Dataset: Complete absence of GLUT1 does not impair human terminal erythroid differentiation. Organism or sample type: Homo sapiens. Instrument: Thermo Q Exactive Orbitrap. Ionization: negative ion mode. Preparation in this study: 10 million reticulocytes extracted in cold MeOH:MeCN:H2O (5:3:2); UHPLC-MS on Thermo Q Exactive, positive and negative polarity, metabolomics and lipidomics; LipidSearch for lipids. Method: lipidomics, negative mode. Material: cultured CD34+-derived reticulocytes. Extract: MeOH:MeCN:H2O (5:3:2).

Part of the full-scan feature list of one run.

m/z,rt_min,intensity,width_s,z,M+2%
799.5334,3.03,6.0e4,13,-,-
461.3640,3.03,5.3e4,2,-,-
757.5219,3.03,4.4e4,10,-,-
774.4937,3.03,4.2e4,2,-,-
391.3057,3.03,4.2e4,14,-,-
845.5742,3.03,3.7e4,10,-,-
758.4183,3.03,3.6e4,2,-,-
326.3148,3.03,3.1e4,2,-,-
740.4881,3.03,2.7e4,9,-,-
785.5555,3.03,2.3e4,3,-,-
222.1245,3.03,1.7e4,3,-,-
903.6165,3.03,6.5e4,7,-,-
814.5613,3.03,6.2e4,5,1,-
323.2955,3.03,4.1e4,8,-,-
724.4929,3.03,2.7e4,8,-,-
846.5868,3.04,1.3e5,8,1,-
361.3114,3.04,6.2e4,3,-,-
1151.7071,3.04,4.3e4,2,-,-
634.4465,3.04,3.4e4,2,-,-
255.2221,3.04,2.7e4,2,-,-
835.5892,3.05,1.5e5,6,1,-
329.2882,3.05,1.5e5,19,1,-
1050.6171,3.05,9.9e4,2,1,-
623.3084,3.05,5.1e4,2,-,-
986.6084,3.05,4.5e4,7,-,-
711.4569,3.05,4.4e4,3,1,-
881.5205,3.05,3.9e4,3,-,-
915.4770,3.05,3.5e4,8,-,-
329.1610,3.05,2.2e4,3,-,-
837.5583,3.05,2.1e4,4,-,-
297.1530,3.05,1.9e4,2,-,-
235.1336,3.05,1.8e4,6,-,-
160.9783,3.05,1.8e4,3,-,-
259.1184,3.05,1.7e4,3,-,-
798.5310,3.05,1.2e5,21,-,-
824.5088,3.05,6.8e4,3,1,-
844.5708,3.05,5.8e4,14,-,-
624.4614,3.05,5.7e4,2,-,-
743.4858,3.05,4.9e4,2,-,-
391.3171,3.05,4.1e4,23,-,-
838.5618,3.05,2.3e4,7,-,-
650.4774,3.06,1.4e5,3,1,-
867.5189,3.06,1.4e5,3,1,-
557.4217,3.06,6.1e4,2,-,-
169.1224,3.06,1.9e4,3,-,-
245.1025,3.06,1.9e4,2,-,-
818.5897,3.07,4.9e4,6,1,-
742.5038,3.07,3.1e4,6,-,-
172.8291,3.07,2.0e4,3,-,-
714.5084,3.08,1.3e5,4,-,-
880.5718,3.08,1.2e5,3,1,-
947.5886,3.08,6.6e4,3,1,-
976.5797,3.08,4.1e4,3,1,-
840.5766,3.09,1.4e5,5,-,-
882.5869,3.09,1.1e5,10,1,-
736.4926,3.09,8.6e4,3,1,-
393.2991,3.09,7.2e4,2,-,-
863.5773,3.09,6.2e4,5,-,-
804.5183,3.09,4.8e4,12,1,-
732.5172,3.09,3.9e4,2,-,-
1010.5857,3.09,3.4e4,4,-,-
215.1284,3.09,2.9e4,15,-,-
809.5536,3.09,2.5e4,4,-,-
437.2083,3.09,2.3e4,12,-,-
821.1886,3.10,1.6e5,2,1,-
395.2438,3.10,1.4e5,3,-,-
937.5827,3.10,1.2e5,2,1,-
961.6055,3.10,9.9e4,2,-,-
580.3394,3.10,8.4e4,2,-,-
240.0581,3.10,8.2e4,3,-,-
241.0562,3.10,8.1e4,3,-,-
777.5767,3.10,8.0e4,3,1,-
842.5915,3.10,6.3e4,6,1,-
166.0394,3.10,5.8e4,4,-,-
255.2275,3.10,3.9e4,8,-,-
152.0706,3.10,3.1e4,20,-,-
155.8646,3.10,2.6e4,11,-,-
489.2496,3.10,2.4e4,14,-,-
519.2967,3.10,2.4e4,8,-,-
285.2072,3.10,2.3e4,12,-,-
143.9903,3.10,2.3e4,9,-,-
157.0608,3.10,2.2e4,11,-,-
125.0707,3.10,2.1e4,8,-,-
211.1446,3.10,2.0e4,4,-,-
740.5228,3.11,1.6e5,5,1,-
250.1447,3.11,1.5e5,4,-,-
772.5217,3.11,1.4e5,6,-,-
757.5516,3.11,4.7e4,4,-,-
153.8675,3.11,4.2e4,20,-,-
867.5954,3.11,2.7e4,5,-,-
176.0821,3.11,2.6e4,12,-,-
985.6058,3.12,6.5e4,8,-,-
885.6699,3.12,6.4e4,3,1,-
882.5303,3.12,5.5e4,3,-,-
864.5789,3.12,3.3e4,7,-,-
127.0500,3.12,3.0e4,15,-,-
571.4371,3.13,1.4e5,3,-,-
862.6122,3.13,1.4e5,7,1,-
758.4983,3.13,7.5e4,6,-,-
1125.6899,3.13,7.5e4,3,1,-
775.5614,3.13,6.1e4,3,-,-
1048.6003,3.13,4.1e4,2,-,-
910.6165,3.13,4.0e4,7,1,-
810.5644,3.13,3.1e4,6,-,-
716.5217,3.13,2.4e4,3,-,-
299.0440,3.13,2.3e4,6,-,-
239.0956,3.13,2.1e4,10,-,-
243.1238,3.13,2.0e4,5,-,-
179.0818,3.13,1.8e4,3,-,-
797.5326,3.14,1.6e5,2,-,-
745.5039,3.14,1.4e5,3,1,-
893.4917,3.14,9.9e4,4,1,-
784.5470,3.14,3.9e4,15,-,-
880.5111,3.14,2.6e4,3,-,-
784.5110,3.15,1.6e5,6,1,-
507.4783,3.15,1.3e5,4,1,-
732.4614,3.15,1.2e5,3,1,-
1135.7086,3.15,4.2e4,2,-,-
925.4550,3.15,3.8e4,3,1,-
158.0812,3.15,2.4e4,8,-,-
815.5545,3.16,1.5e5,3,1,-
709.5067,3.16,1.4e5,3,-,-
886.6167,3.16,1.2e5,5,1,-
449.2946,3.16,8.2e4,27,-,-
809.9478,3.16,7.2e4,2,-,-
711.5040,3.16,5.6e4,3,-,-
818.5294,3.16,3.8e4,3,-,-
229.1079,3.16,2.3e4,3,-,-
847.5502,3.17,1.4e5,5,1,-
806.5345,3.17,5.9e4,13,1,-
745.5510,3.18,1.3e5,3,1,-
783.5380,3.18,9.3e4,13,-,-
768.5189,3.18,3.7e4,3,-,-
873.5639,3.19,1.1e5,5,1,-
666.4507,3.19,1.0e5,2,-,-
389.3425,3.19,7.2e4,3,-,-
351.3269,3.19,3.8e4,3,-,-
183.0039,3.19,2.8e4,20,-,-
923.5719,3.19,2.6e4,3,-,-
810.9551,3.19,1.0e5,4,2,-
695.4661,3.19,7.8e4,5,1,-
742.5391,3.19,4.9e4,7,-,-
745.1394,3.19,4.8e4,6,-,-
1206.7544,3.19,4.0e4,6,-,-
240.0581,3.20,1.2e5,3,-,-
815.5204,3.20,1.2e5,4,-,-
1286.7571,3.20,1.1e5,3,1,-
1243.7425,3.20,1.1e5,2,1,65
367.3582,3.20,1.0e5,4,-,-
241.0562,3.20,8.8e4,3,-,-
449.2546,3.20,8.3e4,3,-,-
314.0777,3.20,7.8e4,2,-,-
671.4666,3.20,5.4e4,4,-,-
919.5072,3.20,4.9e4,2,-,-
166.0394,3.20,4.8e4,2,-,-
908.6028,3.20,4.7e4,8,-,-
849.5627,3.20,4.2e4,7,-,-
298.0465,3.20,3.5e4,4,-,-
1223.7609,3.21,1.4e5,3,1,-
911.5645,3.21,9.4e4,3,-,-
931.5935,3.21,4.9e4,4,-,-
357.1920,3.21,3.8e4,8,-,-
197.1176,3.21,2.4e4,8,-,-
227.9894,3.21,2.2e4,11,-,-
868.4876,3.23,1.6e5,3,-,-
848.4861,3.23,1.6e5,3,-,-
914.5144,3.23,1.2e5,3,-,-
136.8904,3.23,1.2e5,16,-,-
614.3586,3.23,9.7e4,20,-,-
791.5163,3.23,9.5e4,5,-,-
917.4872,3.23,7.1e4,3,-,-
721.4804,3.23,5.2e4,6,-,-
135.8935,3.23,4.5e4,3,-,-
381.3375,3.23,3.3e4,8,-,-
952.4790,3.23,3.1e4,3,-,-
773.5830,3.24,1.6e5,2,1,-
912.5746,3.24,1.4e5,4,-,-
697.4818,3.24,3.5e4,3,-,-
145.0858,3.24,3.0e4,19,-,-
171.0191,3.24,2.5e4,19,-,-
920.5664,3.25,1.5e5,3,-,-
792.5548,3.25,8.3e4,7,-,-
579.5359,3.25,8.0e4,6,1,-
188.1284,3.25,4.1e4,86,-,-
769.5579,3.25,3.8e4,8,-,-
850.5619,3.26,1.3e5,5,1,-
946.5792,3.26,1.2e5,5,-,-
896.5641,3.26,1.0e5,4,-,-
800.5476,3.26,8.9e4,5,1,-
154.0863,3.26,7.9e4,198,-,-
1211.7611,3.26,6.5e4,3,-,-
792.5193,3.26,5.2e4,4,-,-
165.0659,3.26,3.1e4,20,-,-
221.0815,3.26,3.0e4,4,-,-
938.5478,3.27,1.4e5,4,1,-
804.5657,3.27,1.3e5,3,-,-
794.5709,3.27,8.4e4,8,-,-
1274.7569,3.27,4.6e4,3,-,-
704.5691,3.27,2.9e4,5,-,-
767.5146,3.28,1.5e5,3,-,-
913.5802,3.28,1.1e5,5,-,-
819.4979,3.28,1.1e5,2,-,-
871.4861,3.28,5.8e4,4,-,-
314.0779,3.29,1.4e5,7,-,-
686.4771,3.29,1.3e5,4,-,-
776.5463,3.29,9.6e4,4,1,-
947.5846,3.29,9.5e4,4,-,-
298.0465,3.29,6.5e4,10,-,-
299.0439,3.29,4.7e4,13,-,-
365.1640,3.31,1.6e5,9,-,-
250.1446,3.31,1.5e5,5,-,-
940.5369,3.31,1.4e5,4,-,-
925.5513,3.31,1.2e5,6,-,-
228.1601,3.31,8.0e4,21,-,-
723.4970,3.31,6.9e4,6,-,-
157.0495,3.31,5.2e4,13,-,-
155.0703,3.31,4.9e4,23,-,-
165.0182,3.31,4.7e4,12,-,-
539.3256,3.31,4.3e4,13,-,-
830.5771,3.31,4.2e4,4,-,-
285.2074,3.31,3.2e4,89,-,-
1018.5425,3.33,1.4e5,6,-,-
849.5846,3.33,1.0e5,9,-,-
339.2904,3.33,6.9e4,12,-,-
245.1028,3.33,6.3e4,13,-,-
273.1345,3.33,6.3e4,14,-,-
798.5650,3.33,6.0e4,4,-,-
243.1600,3.33,5.8e4,10,-,-
625.3993,3.33,5.2e4,10,-,-
182.0815,3.33,5.0e4,159,-,-
299.1500,3.33,5.0e4,20,-,-
875.1459,3.33,4.9e4,16,-,-
282.2518,3.33,4.8e4,8,-,-
259.1186,3.33,4.7e4,11,-,-
726.5038,3.33,4.5e4,5,-,-
229.1080,3.33,4.3e4,87,-,-
257.1032,3.33,4.0e4,96,-,-
201.0762,3.33,3.9e4,19,-,-
948.5941,3.35,1.7e5,5,-,-
743.1396,3.35,1.4e5,6,1,-
409.4049,3.35,1.4e5,6,-,-
467.4103,3.35,9.3e4,5,-,-
303.2329,3.35,9.2e4,4,-,-
243.1237,3.35,5.1e4,19,-,-
267.0659,3.35,4.7e4,56,-,-
227.1285,3.35,4.7e4,11,-,-
166.0393,3.36,1.3e5,6,-,-
621.5824,3.36,9.8e4,6,-,-
879.5885,3.36,9.7e4,7,-,-
167.0367,3.36,7.9e4,9,-,-
425.1851,3.36,6.1e4,12,-,-
205.1591,3.36,5.2e4,9,-,-
229.1442,3.36,4.8e4,52,-,-
615.3602,3.36,4.6e4,19,-,-
876.1478,3.36,4.6e4,7,-,-
423.4209,3.38,9.8e4,8,-,-
481.4265,3.38,9.5e4,10,-,-
215.0922,3.38,8.3e4,98,-,-
966.1974,3.38,8.0e4,22,1,61
271.2279,3.38,5.7e4,17,-,-
1026.1647,3.38,5.4e4,21,-,-
285.9999,3.38,4.1e4,8,-,-
172.0971,3.38,4.0e4,37,-,-
168.9886,3.38,3.5e4,87,-,-
387.2030,3.38,3.2e4,88,-,-
519.3906,3.41,1.5e5,21,1,-
365.2184,3.41,1.4e5,14,-,-
226.1445,3.41,4.2e4,14,-,-
187.1333,3.41,3.4e4,9,-,-
240.0584,3.43,1.4e5,11,-,-
812.5350,3.43,1.3e5,7,-,-
833.5087,3.43,1.1e5,6,-,-
836.5845,3.43,5.5e4,7,-,-
461.3491,3.43,3.6e4,6,-,-
373.1868,3.43,3.6e4,19,-,-
800.5597,3.44,1.4e5,3,-,-
920.6384,3.44,1.1e5,3,-,-
824.4948,3.44,8.8e4,7,-,-
856.5482,3.44,6.6e4,3,-,-
905.6469,3.44,6.5e4,3,-,-
864.6132,3.44,5.7e4,4,-,-
859.5263,3.44,4.8e4,3,-,-
886.6162,3.45,1.5e5,3,-,-
622.5420,3.45,1.4e5,3,-,-
730.5757,3.45,1.4e5,2,-,-
762.5450,3.45,1.1e5,3,1,-
536.3809,3.45,9.1e4,18,1,-
866.6292,3.45,6.9e4,4,-,-
781.5703,3.46,1.7e5,3,-,-
625.5168,3.46,1.2e5,3,-,-
663.6304,3.46,6.9e4,4,-,-
695.5473,3.46,6.4e4,3,-,-
158.9382,3.46,2.8e4,53,-,-
936.6297,3.47,1.5e5,7,1,-
1190.2815,3.47,1.1e5,2,1,-
912.6322,3.47,9.4e4,2,-,-
816.6134,3.47,7.3e4,3,-,-
962.6479,3.47,5.7e4,3,-,-
939.6054,3.47,4.0e4,2,-,-
155.0817,3.47,2.8e4,32,-,-
832.5475,3.48,1.6e5,4,1,-
823.5819,3.48,1.1e5,3,-,-
451.4523,3.48,8.7e4,4,-,-
861.5398,3.48,8.7e4,4,1,-
858.5636,3.48,8.3e4,3,-,-
899.6160,3.48,8.2e4,3,-,-
928.6304,3.48,7.9e4,2,-,-
850.4690,3.48,5.4e4,2,-,-
188.1286,3.48,3.3e4,22,-,-
371.0662,3.48,3.2e4,11,-,-
865.5807,3.48,2.7e4,3,-,-
764.5594,3.49,1.2e5,4,1,-
633.6197,3.49,1.2e5,3,1,-
745.5593,3.49,6.2e4,2,-,-
922.6536,3.49,4.3e4,3,-,-
171.1131,3.49,2.5e4,43,-,-
951.6801,3.50,7.8e4,3,1,-
909.6340,3.50,7.0e4,3,1,-
465.4678,3.50,6.4e4,4,-,-
795.6355,3.50,6.2e4,3,1,-
803.5788,3.50,5.2e4,2,-,-
216.1238,3.50,3.6e4,51,-,-
148.0758,3.50,3.1e4,16,-,-
954.6528,3.50,2.8e4,2,-,-
212.1289,3.50,2.4e4,45,-,-
197.0927,3.50,2.3e4,45,-,-
932.6748,3.51,4.1e4,3,-,-
337.2366,3.51,3.0e4,23,-,-
195.1134,3.51,2.5e4,45,-,-
723.5772,3.51,2.3e4,2,-,-
236.9920,3.51,4.1e4,15,-,-
269.1510,3.51,2.9e4,46,-,-
875.1466,3.51,2.4e4,9,-,-
317.9767,3.51,2.4e4,8,-,-
211.9191,3.51,2.1e4,11,-,-
898.6651,3.52,8.6e4,2,1,-
1265.3010,3.52,6.9e4,1,1,-
191.9833,3.52,5.3e4,80,-,-
271.9409,3.52,3.9e4,16,-,-
299.0066,3.52,2.5e4,11,-,-
301.1662,3.52,2.1e4,4,-,-
817.5365,3.53,4.6e4,19,-,-
238.9481,3.53,3.6e4,19,-,-
297.2801,3.53,2.1e4,70,-,-
353.3429,3.53,2.1e4,10,-,-
168.0657,3.53,2.0e4,3,-,-
863.5545,3.54,6.0e4,3,-,-
143.9904,3.54,3.6e4,16,-,-
832.6434,3.54,7.9e4,3,1,-
885.6330,3.54,6.6e4,7,1,-
705.6775,3.54,5.1e4,3,-,-
836.5459,3.55,5.6e4,8,-,-
246.8954,3.55,2.5e4,12,-,-
240.9248,3.55,2.2e4,12,-,-
865.5806,3.55,1.8e4,5,-,-
908.6762,3.56,1.6e5,3,1,-
874.6661,3.56,1.1e5,3,1,-
911.6509,3.56,5.1e4,2,1,-
679.5647,3.56,3.8e4,3,-,-
244.8969,3.56,3.6e4,17,-,-
225.1858,3.56,1.9e4,7,-,-
594.1237,3.56,1.9e4,3,-,-
895.5081,3.56,1.8e4,2,-,-
705.5781,3.57,1.3e5,3,1,-
934.6923,3.57,6.5e4,2,1,-
847.6490,3.57,6.5e4,2,1,-
190.9854,3.57,2.1e4,13,-,-
249.8922,3.57,2.0e4,11,-,-
680.5559,3.57,2.0e4,2,-,-
802.5606,3.57,2.0e4,6,-,-
325.3115,3.57,1.7e4,4,-,-
675.6671,3.57,7.5e4,4,1,-
493.4998,3.57,5.5e4,4,-,-
795.5527,3.57,4.1e4,19,-,-
723.5964,3.57,2.8e4,2,-,-
225.1242,3.57,1.7e4,3,-,-
208.9498,3.58,6.6e4,63,-,-
259.1554,3.58,1.8e4,3,-,-
423.4213,3.59,8.2e4,3,1,-
179.9548,3.59,2.6e4,12,-,-
189.9790,3.59,2.6e4,46,-,-
217.8779,3.59,4.8e4,17,-,-
765.6261,3.59,3.2e4,2,-,-
138.0550,3.59,2.4e4,43,-,-
736.4934,3.59,1.8e4,5,-,-
151.0503,3.60,2.1e4,43,-,-
786.5090,3.60,2.0e4,3,-,-
207.1135,3.60,1.7e4,18,-,-
701.3339,3.60,1.7e4,3,-,-
204.9241,3.61,2.6e4,16,-,-
200.8584,3.61,2.3e4,57,-,-
507.5152,3.61,4.9e4,5,1,-
747.7247,3.61,4.6e4,3,1,-
231.9434,3.61,3.7e4,19,-,-
213.9056,3.61,2.4e4,19,-,-
219.8753,3.61,2.0e4,10,-,-
737.5401,3.61,1.8e4,4,-,-
178.9776,3.61,1.8e4,5,-,-
704.6216,3.62,1.0e5,2,1,-
707.5961,3.62,9.0e4,2,1,-
